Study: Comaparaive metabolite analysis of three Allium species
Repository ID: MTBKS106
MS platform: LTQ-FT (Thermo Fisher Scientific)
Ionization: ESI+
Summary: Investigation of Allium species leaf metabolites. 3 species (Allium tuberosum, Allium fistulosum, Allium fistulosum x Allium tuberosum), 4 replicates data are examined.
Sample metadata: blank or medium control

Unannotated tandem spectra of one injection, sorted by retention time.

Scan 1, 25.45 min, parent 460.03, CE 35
intense, > 50 %: 441.91. moderate, 15–50 %: 428.99 / 443.84. faint, ≤ 15 %: 413.06 / 427.07 / 445.02.

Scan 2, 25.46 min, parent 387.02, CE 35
intense, > 50 %: 351.03 / 353.08 / 354.01 / 368.79 / 371.15 / 371.99. moderate, 15–50 %: 338.96 / 339.93 / 349.99 / 355.02 / 355.91 / 367.76 / 370.31. faint, ≤ 15 %: 337.96 / 352.12 / 356.88 / 373.02 / 373.81.

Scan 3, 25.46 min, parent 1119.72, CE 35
intense, > 50 %: 669.23 / 1075.27 / 1096.77 / 1106.53. moderate, 15–50 %: 616.05 / 971.57 / 1104.16 / 1119.44.

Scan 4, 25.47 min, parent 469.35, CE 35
intense, > 50 %: 352.99 / 438.87 / 451.09 / 453.08 / 453.96. moderate, 15–50 %: 247.01 / 320.14 / 321.21 / 336.99 / 352.05 / 355.17 / 409.07 / 423.11 / 424.92 / 425.95 / 427.11 / 452.22 / 454.77.

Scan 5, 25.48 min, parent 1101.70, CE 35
intense, > 50 %: 665.25 / 666.36 / 1084.69. moderate, 15–50 %: 486.23 / 647.32 / 648.35 / 1044.40. faint, ≤ 15 %: 485.27 / 487.23 / 607.31 / 608.29 / 779.49 / 834.19 / 891.36 / 892.38 / 893.36 / 1043.29 / 1074.66.

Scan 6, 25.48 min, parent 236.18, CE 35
intense, > 50 %: 86.12 / 166.11. moderate, 15–50 %: 87.13. faint, ≤ 15 %: 151.11 / 221.11.

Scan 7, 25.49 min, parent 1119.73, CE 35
intense, > 50 %: 830.37 / 1072.74. moderate, 15–50 %: 863.14.

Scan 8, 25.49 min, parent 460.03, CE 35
intense, > 50 %: 441.90. moderate, 15–50 %: 428.92 / 443.95. faint, ≤ 15 %: 413.08 / 427.04.

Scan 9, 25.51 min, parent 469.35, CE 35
intense, > 50 %: 320.15 / 353.08 / 424.97 / 451.12 / 453.04 / 453.97 / 455.07. moderate, 15–50 %: 295.04 / 321.21 / 354.21 / 354.94 / 395.12 / 409.03 / 413.01 / 423.01 / 426.08 / 427.96 / 438.97.

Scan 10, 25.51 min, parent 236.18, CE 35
intense, > 50 %: 86.10 / 166.09. moderate, 15–50 %: 87.11. faint, ≤ 15 %: 151.14 / 221.20.

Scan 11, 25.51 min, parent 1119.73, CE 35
intense, > 50 %: 963.27 / 1009.91 / 1119.71. moderate, 15–50 %: 856.84 / 987.67 / 1057.13.

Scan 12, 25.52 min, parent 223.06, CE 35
intense, > 50 %: 207.03. faint, ≤ 15 %: 208.98.

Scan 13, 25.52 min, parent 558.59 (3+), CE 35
intense, > 50 %: 471.72. moderate, 15–50 %: 462.17 / 462.79 / 503.37 / 547.02. faint, ≤ 15 %: 456.61 / 465.95 / 496.93 / 497.87 / 509.44 / 537.30 / 543.99 / 546.27 / 583.35 / 680.42 / 692.75 / 698.10 / 706.93.

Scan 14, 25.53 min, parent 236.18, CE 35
intense, > 50 %: 86.11 / 166.14. moderate, 15–50 %: 87.20. faint, ≤ 15 %: 151.18 / 221.12.

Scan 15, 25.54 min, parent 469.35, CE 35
intense, > 50 %: 408.94 / 451.06 / 453.10 / 454.06. moderate, 15–50 %: 336.82 / 352.57 / 353.22 / 355.09 / 377.13 / 413.09 / 418.13 / 423.41 / 424.96 / 425.97 / 428.07 / 437.81 / 438.87 / 454.95.

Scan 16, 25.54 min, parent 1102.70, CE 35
intense, > 50 %: 665.23 / 666.24. moderate, 15–50 %: 486.25 / 647.27 / 648.36 / 1044.47 / 1083.92 / 1084.60. faint, ≤ 15 %: 339.26 / 485.21 / 487.15 / 505.25 / 514.35 / 607.21 / 608.42 / 893.21 / 971.55 / 989.47.

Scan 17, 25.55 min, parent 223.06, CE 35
intense, > 50 %: 207.08. faint, ≤ 15 %: 208.99.

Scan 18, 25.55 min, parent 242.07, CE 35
intense, > 50 %: 200.95. moderate, 15–50 %: 199.15 / 204.14 / 206.19 / 218.98 / 223.57 / 224.31 / 232.84 / 234.99. faint, ≤ 15 %: 97.34 / 143.14 / 168.99 / 196.05 / 205.53 / 214.06 / 216.06 / 220.80 / 234.29.

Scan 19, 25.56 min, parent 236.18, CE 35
intense, > 50 %: 86.11 / 166.12. moderate, 15–50 %: 87.12. faint, ≤ 15 %: 151.13 / 221.14.

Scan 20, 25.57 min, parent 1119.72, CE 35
intense, > 50 %: 888.06 / 1103.99. moderate, 15–50 %: 865.36.

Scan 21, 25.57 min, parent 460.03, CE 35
intense, > 50 %: 441.89. moderate, 15–50 %: 428.94 / 443.93. faint, ≤ 15 %: 413.02 / 427.07 / 444.98.

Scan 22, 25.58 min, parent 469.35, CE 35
intense, > 50 %: 450.99 / 452.99 / 453.89. moderate, 15–50 %: 320.11 / 338.15 / 352.24 / 353.15 / 377.06 / 409.03 / 423.10 / 424.79 / 425.97 / 427.94 / 440.92 / 442.58 / 454.81 / 459.48. faint, ≤ 15 %: 412.92.

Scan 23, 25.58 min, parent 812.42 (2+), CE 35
intense, > 50 %: 737.49. moderate, 15–50 %: 680.37 / 681.09 / 736.70 / 789.07. faint, ≤ 15 %: 666.68 / 722.98 / 723.62 / 738.56 / 793.86 / 794.59 / 802.63 / 1067.50 / 1164.52 / 1165.57 / 1166.59 / 1222.76 / 1223.59.

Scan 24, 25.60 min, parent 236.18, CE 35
intense, > 50 %: 86.10 / 166.11. moderate, 15–50 %: 87.11. faint, ≤ 15 %: 151.13 / 221.01.

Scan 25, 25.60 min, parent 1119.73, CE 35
intense, > 50 %: 1091.26. moderate, 15–50 %: 484.96 / 1076.02.

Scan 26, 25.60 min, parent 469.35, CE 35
intense, > 50 %: 424.99 / 452.94. moderate, 15–50 %: 352.10 / 353.09 / 377.14 / 408.97 / 425.99 / 427.90 / 451.05 / 453.86 / 455.02. faint, ≤ 15 %: 247.10 / 295.22 / 301.26 / 321.15 / 336.99 / 451.93 / 462.42.

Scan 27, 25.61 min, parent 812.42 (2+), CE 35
intense, > 50 %: 737.39. moderate, 15–50 %: 680.23 / 680.88 / 681.53 / 723.64 / 736.74 / 738.06 / 789.01 / 1166.62. faint, ≤ 15 %: 666.22 / 667.00 / 722.94 / 794.18 / 802.70 / 1066.49 / 1067.49 / 1165.60 / 1223.62.

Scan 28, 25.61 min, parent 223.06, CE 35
intense, > 50 %: 207.02. faint, ≤ 15 %: 208.99.

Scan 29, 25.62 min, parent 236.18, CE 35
intense, > 50 %: 86.13 / 166.11. moderate, 15–50 %: 87.12. faint, ≤ 15 %: 151.08.

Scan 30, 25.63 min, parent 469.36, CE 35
intense, > 50 %: 424.96 / 426.00 / 451.10 / 452.98. moderate, 15–50 %: 321.26 / 337.12 / 353.11 / 354.26 / 355.09 / 408.93 / 423.04 / 428.08 / 438.87 / 440.97 / 454.00 / 455.02. faint, ≤ 15 %: 320.49 / 452.13.

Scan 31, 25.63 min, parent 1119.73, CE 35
intense, > 50 %: 664.87 / 1037.58. moderate, 15–50 %: 1043.39 / 1065.31 / 1092.55.

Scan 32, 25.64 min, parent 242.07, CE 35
intense, > 50 %: 200.76 / 204.16 / 224.14 / 234.23. moderate, 15–50 %: 123.03 / 129.06 / 141.97 / 157.02 / 176.02 / 185.23 / 198.06 / 198.99 / 206.02 / 213.92 / 214.53 / 218.71 / 223.44 / 232.41.

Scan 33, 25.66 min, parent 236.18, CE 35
intense, > 50 %: 86.11 / 166.15. moderate, 15–50 %: 87.15. faint, ≤ 15 %: 151.15 / 221.15.

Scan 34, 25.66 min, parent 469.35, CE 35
intense, > 50 %: 423.15 / 425.11 / 451.14 / 453.00 / 453.95 / 455.00. moderate, 15–50 %: 247.20 / 320.14 / 321.18 / 337.19 / 352.11 / 353.18 / 354.92 / 408.25 / 413.04 / 426.16 / 427.80 / 439.12.

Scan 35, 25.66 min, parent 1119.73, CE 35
intense, > 50 %: 485.34. moderate, 15–50 %: 875.64 / 1104.05.

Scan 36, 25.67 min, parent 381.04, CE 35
intense, > 50 %: 313.01. moderate, 15–50 %: 312.01.

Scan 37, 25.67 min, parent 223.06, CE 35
intense, > 50 %: 207.05. faint, ≤ 15 %: 208.97.

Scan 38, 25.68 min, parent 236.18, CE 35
intense, > 50 %: 86.12 / 166.12. moderate, 15–50 %: 87.11. faint, ≤ 15 %: 151.13 / 221.11.

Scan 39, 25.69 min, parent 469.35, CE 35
intense, > 50 %: 451.10 / 452.92 / 453.89. moderate, 15–50 %: 321.12 / 352.95 / 408.95 / 423.10 / 425.12 / 426.14 / 454.99 / 468.98. faint, ≤ 15 %: 265.04 / 319.97 / 322.13 / 355.11 / 396.98 / 439.15 / 461.42.

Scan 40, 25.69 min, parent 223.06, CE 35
intense, > 50 %: 207.02. faint, ≤ 15 %: 208.99.

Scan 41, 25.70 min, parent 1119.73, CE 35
intense, > 50 %: 910.80 / 1008.39 / 1104.38. moderate, 15–50 %: 1109.13.

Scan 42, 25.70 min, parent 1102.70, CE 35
intense, > 50 %: 665.22 / 666.30. moderate, 15–50 %: 485.36 / 486.36 / 647.32 / 648.28 / 1044.52 / 1084.21 / 1084.83. faint, ≤ 15 %: 372.32 / 487.39 / 504.09 / 607.23 / 608.38 / 892.46 / 893.37 / 971.71 / 989.77.

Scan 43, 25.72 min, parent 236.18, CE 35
intense, > 50 %: 86.09 / 166.04. moderate, 15–50 %: 87.10. faint, ≤ 15 %: 151.12 / 221.18.

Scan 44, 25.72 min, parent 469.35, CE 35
intense, > 50 %: 452.93 / 454.00. moderate, 15–50 %: 247.00 / 320.01 / 352.98 / 377.07 / 423.11 / 425.00 / 427.77 / 438.91 / 451.21 / 454.95. faint, ≤ 15 %: 354.22 / 383.48 / 426.07 / 447.91 / 450.57 / 460.63.

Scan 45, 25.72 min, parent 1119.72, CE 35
intense, > 50 %: 995.33 / 1119.59. moderate, 15–50 %: 372.50 / 666.54.

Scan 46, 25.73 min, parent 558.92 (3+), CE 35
intense, > 50 %: 462.43 / 471.46. moderate, 15–50 %: 472.08 / 503.30 / 546.95. faint, ≤ 15 %: 456.20 / 456.88 / 465.84 / 496.90 / 497.88 / 504.03 / 509.26 / 509.99 / 537.14 / 538.01 / 543.78 / 680.29 / 706.78.

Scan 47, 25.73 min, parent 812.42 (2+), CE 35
intense, > 50 %: 737.47. moderate, 15–50 %: 680.19 / 681.04 / 736.67 / 789.07. faint, ≤ 15 %: 666.12 / 667.02 / 722.89 / 723.59 / 738.50 / 794.60 / 802.66 / 1066.53 / 1067.53 / 1164.57 / 1165.55 / 1166.55 / 1223.63.

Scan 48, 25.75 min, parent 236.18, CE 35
intense, > 50 %: 86.14 / 166.10. moderate, 15–50 %: 87.13. faint, ≤ 15 %: 151.11 / 221.20.

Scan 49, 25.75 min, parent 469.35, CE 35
intense, > 50 %: 353.13 / 452.93 / 453.88. moderate, 15–50 %: 321.15 / 340.06 / 354.12 / 376.84 / 409.07 / 424.99 / 426.13 / 428.12 / 439.07 / 451.17 / 454.97. faint, ≤ 15 %: 263.93 / 320.22 / 413.04 / 469.09.

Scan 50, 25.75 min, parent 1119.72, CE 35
intense, > 50 %: 536.23 / 1091.84. moderate, 15–50 %: 700.38.

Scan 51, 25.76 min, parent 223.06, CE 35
intense, > 50 %: 207.07. faint, ≤ 15 %: 209.03.

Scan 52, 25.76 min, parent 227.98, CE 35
intense, > 50 %: 187.00. moderate, 15–50 %: 212.10. faint, ≤ 15 %: 88.15 / 116.20 / 144.15 / 166.12 / 185.44 / 193.30 / 200.12 / 204.64 / 207.05 / 209.17 / 210.20 / 211.11 / 215.91.

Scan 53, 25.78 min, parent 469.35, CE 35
intense, > 50 %: 352.83 / 451.02 / 452.81 / 453.86. moderate, 15–50 %: 409.02 / 413.08 / 424.88 / 428.12 / 454.87. faint, ≤ 15 %: 255.49 / 321.00 / 353.93 / 355.08 / 377.08 / 423.35 / 425.91 / 444.35 / 464.87.

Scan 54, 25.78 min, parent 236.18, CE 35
intense, > 50 %: 86.09 / 166.17. moderate, 15–50 %: 87.10. faint, ≤ 15 %: 151.14 / 221.12.

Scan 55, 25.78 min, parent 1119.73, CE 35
intense, > 50 %: 1104.36. moderate, 15–50 %: 1064.55 / 1091.32. faint, ≤ 15 %: 837.29.

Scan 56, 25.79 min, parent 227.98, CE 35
intense, > 50 %: 187.05. moderate, 15–50 %: 211.11 / 212.07. faint, ≤ 15 %: 88.23 / 102.05 / 133.15 / 165.15 / 183.88 / 185.33 / 200.17 / 207.11 / 209.14 / 210.09 / 218.98.

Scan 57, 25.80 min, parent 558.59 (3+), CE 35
intense, > 50 %: 462.35 / 471.67. moderate, 15–50 %: 546.90. faint, ≤ 15 %: 456.34 / 465.82 / 496.92 / 497.89 / 502.97 / 503.59 / 509.33 / 537.21 / 543.31 / 544.01 / 546.14 / 583.28 / 692.82 / 706.75 / 763.60.

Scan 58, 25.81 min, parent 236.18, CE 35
intense, > 50 %: 86.13 / 166.09. moderate, 15–50 %: 87.20. faint, ≤ 15 %: 151.16 / 221.23.

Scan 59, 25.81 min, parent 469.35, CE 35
intense, > 50 %: 451.07 / 453.06 / 454.04. moderate, 15–50 %: 320.18 / 321.04 / 353.09 / 354.91 / 425.03 / 428.06 / 433.03 / 438.86 / 455.06. faint, ≤ 15 %: 377.35 / 394.98 / 408.72 / 412.26 / 423.06 / 424.07.

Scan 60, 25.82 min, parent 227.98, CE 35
intense, > 50 %: 186.97. faint, ≤ 15 %: 88.10 / 207.38 / 209.24 / 210.17 / 211.08 / 212.05.

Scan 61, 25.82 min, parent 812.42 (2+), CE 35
intense, > 50 %: 737.22. moderate, 15–50 %: 680.29 / 681.09 / 738.04 / 789.07 / 1166.55. faint, ≤ 15 %: 666.73 / 722.86 / 723.59 / 728.59 / 794.23 / 795.04 / 802.72 / 1066.49 / 1067.46 / 1165.55 / 1167.56 / 1223.59.

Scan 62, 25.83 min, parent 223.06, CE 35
intense, > 50 %: 207.03. faint, ≤ 15 %: 209.02.

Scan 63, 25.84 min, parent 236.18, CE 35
intense, > 50 %: 86.09 / 166.09. moderate, 15–50 %: 87.18. faint, ≤ 15 %: 151.09 / 221.18.

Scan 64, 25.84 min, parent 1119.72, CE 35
intense, > 50 %: 1059.78 / 1066.61. moderate, 15–50 %: 448.33 / 584.48 / 879.04 / 1028.25 / 1055.58.

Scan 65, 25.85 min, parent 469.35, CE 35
intense, > 50 %: 425.00 / 451.01 / 452.87. moderate, 15–50 %: 320.22 / 353.12 / 353.88 / 454.03 / 455.00. faint, ≤ 15 %: 337.21 / 338.06 / 410.02 / 422.65 / 423.29 / 423.94 / 426.21 / 428.11 / 439.16 / 459.76.

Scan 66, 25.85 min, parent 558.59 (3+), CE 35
intense, > 50 %: 462.56 / 471.68. moderate, 15–50 %: 465.72 / 503.48 / 546.44 / 547.15. faint, ≤ 15 %: 456.36 / 457.03 / 461.94 / 496.90 / 497.87 / 509.36 / 537.11 / 541.08 / 543.95 / 680.34 / 698.23 / 707.46.

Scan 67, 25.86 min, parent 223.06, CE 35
intense, > 50 %: 207.04. faint, ≤ 15 %: 208.96.

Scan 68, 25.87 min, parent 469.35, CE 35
intense, > 50 %: 451.13 / 453.03 / 453.91. moderate, 15–50 %: 246.99 / 311.59 / 337.37 / 353.09 / 354.43 / 355.19 / 377.21 / 412.82 / 423.17 / 424.85 / 426.00 / 428.00 / 452.39 / 454.87 / 457.61.

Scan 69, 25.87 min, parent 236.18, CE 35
intense, > 50 %: 86.09 / 166.09. moderate, 15–50 %: 87.17. faint, ≤ 15 %: 151.10 / 221.13.

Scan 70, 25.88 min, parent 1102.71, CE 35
intense, > 50 %: 665.27 / 666.29. moderate, 15–50 %: 485.26 / 486.34 / 647.30 / 648.25 / 892.53 / 1044.52 / 1084.69. faint, ≤ 15 %: 339.14 / 487.24 / 607.45 / 608.41 / 893.50 / 971.53 / 1043.50 / 1074.39 / 1083.93.

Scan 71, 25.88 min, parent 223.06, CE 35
intense, > 50 %: 207.05. faint, ≤ 15 %: 208.97.

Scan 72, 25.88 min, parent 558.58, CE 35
intense, > 50 %: 462.33 / 471.78. moderate, 15–50 %: 503.38 / 546.77. faint, ≤ 15 %: 456.30 / 457.04 / 463.00 / 465.73 / 471.11 / 497.14 / 497.95 / 509.52 / 515.38 / 537.02 / 537.95 / 543.77 / 546.06 / 547.50.

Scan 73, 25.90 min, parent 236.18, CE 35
intense, > 50 %: 86.10 / 166.12. moderate, 15–50 %: 87.10. faint, ≤ 15 %: 151.12 / 221.12.

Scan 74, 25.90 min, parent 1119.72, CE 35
intense, > 50 %: 984.41 / 1101.87 / 1104.74. moderate, 15–50 %: 776.05 / 1078.77.
